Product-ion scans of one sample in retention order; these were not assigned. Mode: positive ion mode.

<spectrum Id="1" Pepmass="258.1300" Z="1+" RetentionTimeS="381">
<mass_to_charge>112.076 140.071 186.076 258.134</mass_to_charge>
<abundance>11 100 75 4</abundance>
</spectrum>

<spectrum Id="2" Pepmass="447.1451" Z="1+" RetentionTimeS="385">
<mass_to_charge>86.096 169.046 183.063 197.004 198.150 215.016 229.030 241.105 287.072 313.088 329.081 357.080 375.091 447.144</mass_to_charge>
<abundance>2 2 28 1 1 2 6 40 8 2 3 10 16 100</abundance>
</spectrum>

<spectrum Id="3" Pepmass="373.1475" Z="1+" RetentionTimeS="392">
<mass_to_charge>86.097 127.039 131.118 132.102 165.053 197.078 208.096 212.128 214.143 225.124 230.138 241.105 242.150 243.133 260.160 269.063 301.091 341.118 355.146 373.147</mass_to_charge>
<abundance>38 1 7 3 3 9 2 1 5 5 5 2 18 3 2 1 1 2 1 100</abundance>
</spectrum>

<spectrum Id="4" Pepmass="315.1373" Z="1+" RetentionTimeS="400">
<mass_to_charge>86.097 113.058 156.065 156.138 185.071 197.078 211.022 211.087 213.066 225.074 225.124 235.086 236.094 239.081 241.105 243.084 247.086 265.098 283.082 283.107 315.140</mass_to_charge>
<abundance>1 1 1 22 4 3 1 11 1 4 1 4 1 9 12 11 6 5 4 100 56</abundance>
</spectrum>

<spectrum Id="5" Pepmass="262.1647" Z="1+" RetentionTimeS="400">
<mass_to_charge>83.049 85.028 95.013 95.049 99.044 101.060 111.044 123.008 127.039 141.018 155.034 155.069 173.044 227.091 245.102</mass_to_charge>
<abundance>2 2 3 1 6 1 3 22 17 17 79 2 100 13 8</abundance>
</spectrum>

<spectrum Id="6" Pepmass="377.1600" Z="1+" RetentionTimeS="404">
<mass_to_charge>216.088 345.130 377.159</mass_to_charge>
<abundance>100 28 33</abundance>
</spectrum>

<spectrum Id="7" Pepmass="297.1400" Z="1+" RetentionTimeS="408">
<mass_to_charge>84.960 98.060 101.059 125.060 127.039 134.096 138.064 142.059 144.074 158.928 176.938 185.081 186.084 186.924 198.086 204.934 214.918 216.095 225.124 232.928 237.124 247.144 250.939 270.781 279.132 297.141</mass_to_charge>
<abundance>6 1 1 1 1 2 1 1 1 2 5 2 6 2 1 7 2 1 1 27 1 1 22 1 7 100</abundance>
</spectrum>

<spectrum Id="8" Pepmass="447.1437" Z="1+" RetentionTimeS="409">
<mass_to_charge>86.097 125.970 146.071 183.063 215.016 233.063 241.105 255.084 255.121 267.113 280.102 287.073 300.314 313.090 327.131 329.085 357.081 375.089 447.138</mass_to_charge>
<abundance>4 3 3 74 3 4 11 4 3 5 3 23 3 14 4 5 17 38 100</abundance>
</spectrum>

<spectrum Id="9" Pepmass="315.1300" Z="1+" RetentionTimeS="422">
<mass_to_charge>97.029 111.044 127.039 129.055 185.070 197.078 211.022 211.086 213.066 235.087 239.082 247.086 265.097 283.107</mass_to_charge>
<abundance>1 1 1 1 4 6 2 13 3 19 10 9 7 100</abundance>
</spectrum>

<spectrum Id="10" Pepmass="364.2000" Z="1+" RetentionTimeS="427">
<mass_to_charge>83.049 101.060 111.044 113.060 115.076 117.055 120.081 129.055 183.102 199.096 201.112 201.926 239.092 257.102 257.761 283.117 292.165 301.127 311.147 329.160 350.396</mass_to_charge>
<abundance>8 18 47 2 2 2 2 100 4 4 11 2 9 27 2 3 3 2 3 12 2</abundance>
</spectrum>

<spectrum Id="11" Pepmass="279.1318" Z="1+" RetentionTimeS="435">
<mass_to_charge>86.049 120.081 149.024 155.169 168.833 180.101 233.173 279.132</mass_to_charge>
<abundance>5 44 27 5 4 20 19 100</abundance>
</spectrum>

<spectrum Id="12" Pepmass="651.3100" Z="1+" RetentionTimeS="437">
<mass_to_charge>86.097 98.870 157.134 171.113 185.129 185.165 197.129 211.180 213.161 214.154 225.160 239.176 242.150 270.180 296.197 310.212 313.222 327.239 341.218 355.234 409.280 426.307 454.303</mass_to_charge>
<abundance>71 2 5 78 3 21 27 5 10 4 5 5 100 10 13 3 11 32 36 31 13 23 20</abundance>
</spectrum>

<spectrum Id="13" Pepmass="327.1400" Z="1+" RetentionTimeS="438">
<mass_to_charge>108.044 126.055 142.065 143.073 144.044 158.096 160.076 170.060 197.079 202.086 327.141</mass_to_charge>
<abundance>5 22 2 2 2 2 96 6 2 100 45</abundance>
</spectrum>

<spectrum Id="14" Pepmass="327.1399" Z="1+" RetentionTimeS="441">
<mass_to_charge>81.034 99.044 108.044 126.055 143.072 160.076 170.060 183.063 192.189 202.086 227.091 239.089 284.306 310.696 316.781 327.141</mass_to_charge>
<abundance>1 1 1 8 1 34 1 6 1 35 1 9 1 1 1 100</abundance>
</spectrum>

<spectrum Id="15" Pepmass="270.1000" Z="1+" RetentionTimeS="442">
<mass_to_charge>96.081 108.081 109.065 110.096 124.040 134.097 136.076 140.070 142.050 147.044 156.029 160.076 161.084 162.092 164.070 165.054 168.029 178.086 182.045 193.050 206.081 210.076 217.085 224.092 270.097</mass_to_charge>
<abundance>2 4 2 2 2 1 2 2 1 2 21 2 1 1 6 1 33 10 8 2 2 72 1 100 4</abundance>
</spectrum>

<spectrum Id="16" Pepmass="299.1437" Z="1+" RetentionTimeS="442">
<mass_to_charge>185.071 207.091 211.087 221.107 223.087 249.102 267.113 299.145</mass_to_charge>
<abundance>3 2 5 2 21 10 100 13</abundance>
</spectrum>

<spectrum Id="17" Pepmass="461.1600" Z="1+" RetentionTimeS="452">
<mass_to_charge>86.096 197.079 255.120 263.137 287.073 304.723 357.077 389.106 458.211 461.161</mass_to_charge>
<abundance>4 15 29 5 5 3 4 3 3 100</abundance>
</spectrum>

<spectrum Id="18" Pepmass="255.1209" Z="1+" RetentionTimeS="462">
<mass_to_charge>97.064 99.044 119.049 130.076 155.071 181.097 187.046 192.066 195.065 210.076 223.061 223.085 238.071 255.120</mass_to_charge>
<abundance>2 2 2 2 2 3 2 4 4 12 12 4 11 100</abundance>
</spectrum>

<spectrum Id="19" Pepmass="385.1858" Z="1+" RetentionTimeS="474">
<mass_to_charge>86.097 105.070 161.170 180.130 255.122 257.101 262.107 281.099 297.132 313.124 363.775 385.185</mass_to_charge>
<abundance>3 1 1 1 2 1 1 16 1 1 1 100</abundance>
</spectrum>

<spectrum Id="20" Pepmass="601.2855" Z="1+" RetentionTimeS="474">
<mass_to_charge>86.096 151.037 183.062 241.105 279.084 311.110 313.162</mass_to_charge>
<abundance>2 2 1 3 39 40 100</abundance>
</spectrum>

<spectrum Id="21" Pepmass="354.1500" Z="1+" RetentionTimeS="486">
<mass_to_charge>174.022 180.100 196.097 205.780 220.095 254.101 264.084 286.265 290.319 313.162 315.753 336.108 336.142 341.069 354.153</mass_to_charge>
<abundance>2 7 3 3 3 3 5 2 2 79 2 2 14 2 100</abundance>
</spectrum>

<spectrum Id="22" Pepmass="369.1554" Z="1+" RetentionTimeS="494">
<mass_to_charge>90.096 151.036 160.206 178.060 182.081 206.056 210.077 223.093 241.104 277.153 279.055 279.084 323.113 323.159 351.152 369.153</mass_to_charge>
<abundance>2 2 2 3 6 3 2 2 11 2 3 60 7 17 3 100</abundance>
</spectrum>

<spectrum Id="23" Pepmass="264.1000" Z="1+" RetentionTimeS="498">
<mass_to_charge>91.054 119.049 146.096 148.112 157.102 190.122 200.107 204.140 215.076 218.118 228.084 246.095</mass_to_charge>
<abundance>1 2 4 3 1 6 20 1 5 49 2 100</abundance>
</spectrum>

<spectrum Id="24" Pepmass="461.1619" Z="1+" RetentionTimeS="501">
<mass_to_charge>99.925 154.938 183.061 253.766 255.120 296.956 371.095 401.143 458.491 461.162</mass_to_charge>
<abundance>2 2 2 2 40 2 28 3 2 100</abundance>
</spectrum>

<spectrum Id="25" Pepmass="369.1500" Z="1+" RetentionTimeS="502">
<mass_to_charge>114.903 164.070 164.186 195.112 210.076 241.105 279.084 351.146 369.152</mass_to_charge>
<abundance>1 2 1 2 22 9 19 2 100</abundance>
</spectrum>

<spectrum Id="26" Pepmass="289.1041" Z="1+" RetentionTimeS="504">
<mass_to_charge>90.977 99.044 106.037 112.153 125.060 126.063 129.054 143.070 220.936 241.052 243.049 271.042 289.104</mass_to_charge>
<abundance>20 2 2 2 2 2 2 2 4 2 10 14 100</abundance>
</spectrum>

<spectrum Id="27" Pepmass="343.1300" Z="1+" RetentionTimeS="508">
<mass_to_charge>86.097 87.100 122.912 129.987 137.018 141.101 167.068 183.063 211.106 212.110 311.110 325.124 343.133</mass_to_charge>
<abundance>13 4 2 2 2 4 2 40 3 9 88 3 100</abundance>
</spectrum>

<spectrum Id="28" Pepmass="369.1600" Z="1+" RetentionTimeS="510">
<mass_to_charge>141.055 156.029 171.065 178.087 197.045 210.076 215.055 224.092 241.105 279.084</mass_to_charge>
<abundance>1 91 2 1 1 8 3 100 1 4</abundance>
</spectrum>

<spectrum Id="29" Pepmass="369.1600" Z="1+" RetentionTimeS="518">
<mass_to_charge>130.065 147.044 151.037 156.029 164.071 168.029 193.050 210.076 215.055 224.091 238.072 241.105 279.055 279.084 297.095</mass_to_charge>
<abundance>1 2 1 1 6 2 2 100 1 16 2 7 2 35 1</abundance>
</spectrum>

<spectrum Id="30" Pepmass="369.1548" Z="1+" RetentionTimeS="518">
<mass_to_charge>109.064 130.065 147.045 156.029 160.075 164.070 168.029 171.065 193.049 197.043 210.076 215.055 224.092 238.072 241.105 255.113 279.084 297.092 351.143 369.152</mass_to_charge>
<abundance>1 2 2 6 1 5 9 2 2 2 78 2 57 1 9 2 58 3 2 100</abundance>
</spectrum>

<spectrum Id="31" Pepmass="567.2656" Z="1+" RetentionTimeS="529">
<mass_to_charge>156.029 203.102 224.092 230.193 252.086 300.141 337.176 365.170</mass_to_charge>
<abundance>29 100 99 1 13 2 2 3</abundance>
</spectrum>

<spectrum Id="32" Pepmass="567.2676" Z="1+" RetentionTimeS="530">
<mass_to_charge>101.921 156.029 203.103 224.092 252.087 292.153 337.175 365.171 556.377 561.186</mass_to_charge>
<abundance>1 26 100 81 11 1 2 2 1 1</abundance>
</spectrum>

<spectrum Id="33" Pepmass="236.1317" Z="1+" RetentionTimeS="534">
<mass_to_charge>103.054 120.081 131.049 149.060 159.065 166.086 190.123 236.129</mass_to_charge>
<abundance>2 100 1 2 12 53 3 2</abundance>
</spectrum>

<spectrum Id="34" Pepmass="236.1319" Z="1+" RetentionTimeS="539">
<mass_to_charge>103.054 120.081 131.049 149.060 159.065 166.086 190.122 236.129</mass_to_charge>
<abundance>2 100 2 2 17 52 3 3</abundance>
</spectrum>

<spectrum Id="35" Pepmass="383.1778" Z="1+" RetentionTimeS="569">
<mass_to_charge>156.029 183.063 224.092 239.089 252.087 264.247 279.083 307.149 351.142</mass_to_charge>
<abundance>81 2 100 2 2 1 2 1 13</abundance>
</spectrum>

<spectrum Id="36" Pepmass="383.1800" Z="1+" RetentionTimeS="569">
<mass_to_charge>77.031 79.907 94.039 119.914 156.029 224.092 279.083 307.150 322.092 351.142</mass_to_charge>
<abundance>1 1 2 2 100 100 3 3 2 28</abundance>
</spectrum>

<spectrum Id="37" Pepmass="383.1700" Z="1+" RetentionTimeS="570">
<mass_to_charge>95.977 156.029 170.161 177.074 183.062 224.092 239.090 279.083 284.044 307.152 311.111 351.141 383.167</mass_to_charge>
<abundance>2 70 2 2 4 85 3 8 2 2 4 26 100</abundance>
</spectrum>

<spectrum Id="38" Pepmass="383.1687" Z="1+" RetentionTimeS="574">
<mass_to_charge>156.029 183.063 208.820 224.091 255.120 284.018 351.142 383.168</mass_to_charge>
<abundance>10 10 2 21 20 2 2 100</abundance>
</spectrum>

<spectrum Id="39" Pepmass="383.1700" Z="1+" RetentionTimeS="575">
<mass_to_charge>123.975 156.029 168.029 183.063 224.092 224.114 255.120 314.233 383.168</mass_to_charge>
<abundance>1 55 6 6 100 3 42 1 99</abundance>
</spectrum>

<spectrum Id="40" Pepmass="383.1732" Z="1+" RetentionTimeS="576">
<mass_to_charge>151.037 156.029 168.029 178.086 183.063 224.092 255.120 269.111 374.063 383.168</mass_to_charge>
<abundance>1 57 6 3 4 100 31 1 1 56</abundance>
</spectrum>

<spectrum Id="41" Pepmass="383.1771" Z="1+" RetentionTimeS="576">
<mass_to_charge>156.029 168.029 178.087 210.075 224.092 255.120 269.112</mass_to_charge>
<abundance>72 5 1 1 100 16 1</abundance>
</spectrum>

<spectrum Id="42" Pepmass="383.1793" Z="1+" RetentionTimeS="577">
<mass_to_charge>156.029 168.029 178.086 210.076 224.092 252.086 255.120</mass_to_charge>
<abundance>79 3 2 2 100 2 10</abundance>
</spectrum>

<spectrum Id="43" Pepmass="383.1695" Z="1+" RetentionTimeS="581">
<mass_to_charge>156.029 157.086 163.154 183.063 210.077 224.092 255.120 279.082 293.099 351.136 383.168</mass_to_charge>
<abundance>36 2 1 2 7 44 36 2 3 1 100</abundance>
</spectrum>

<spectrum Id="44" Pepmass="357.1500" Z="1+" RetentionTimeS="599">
<mass_to_charge>90.977 157.848 183.063 197.078 201.176 220.934 325.122 344.420 357.152</mass_to_charge>
<abundance>9 2 15 21 2 7 3 2 100</abundance>
</spectrum>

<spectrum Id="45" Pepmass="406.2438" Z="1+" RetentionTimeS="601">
<mass_to_charge>111.044 129.055 138.944 143.071 202.087 239.091 257.102 271.118 329.158</mass_to_charge>
<abundance>62 100 5 20 8 10 66 5 23</abundance>
</spectrum>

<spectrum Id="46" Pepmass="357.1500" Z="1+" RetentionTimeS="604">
<mass_to_charge>90.977 183.063 197.079 220.935 265.154 282.063 325.125 357.152</mass_to_charge>
<abundance>5 16 17 5 1 1 20 100</abundance>
</spectrum>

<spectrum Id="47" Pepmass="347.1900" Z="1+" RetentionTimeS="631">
<mass_to_charge>80.948 90.976 298.107 347.194</mass_to_charge>
<abundance>8 2 11 100</abundance>
</spectrum>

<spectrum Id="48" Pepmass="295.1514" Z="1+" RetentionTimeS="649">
<mass_to_charge>90.977 108.071 224.105 254.077 295.151</mass_to_charge>
<abundance>8 2 2 2 100</abundance>
</spectrum>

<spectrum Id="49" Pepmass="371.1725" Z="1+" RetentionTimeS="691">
<mass_to_charge>95.049 133.025 141.057 189.052 205.084 221.744 237.911 246.278 334.327 339.143 371.169</mass_to_charge>
<abundance>17 1 1 12 13 1 1 1 1 7 100</abundance>
</spectrum>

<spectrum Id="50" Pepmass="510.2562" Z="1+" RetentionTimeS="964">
<mass_to_charge>124.937 167.980 185.990 388.430 449.204 467.214 510.257</mass_to_charge>
<abundance>7 25 1 1 100 1 39</abundance>
</spectrum>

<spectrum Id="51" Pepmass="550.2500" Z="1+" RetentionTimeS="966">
<mass_to_charge>117.088 141.822 172.952 210.968 228.979 325.205 443.186 461.198 504.241 504.372</mass_to_charge>
<abundance>2 2 6 4 7 2 13 100 17 2</abundance>
</spectrum>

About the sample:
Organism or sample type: Serratia plymuthica
MS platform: Q-Exactive
Preparation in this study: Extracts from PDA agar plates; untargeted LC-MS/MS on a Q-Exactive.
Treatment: monoculture
Medium: PDA agar
Study: Fusarium - Serratia Interaction
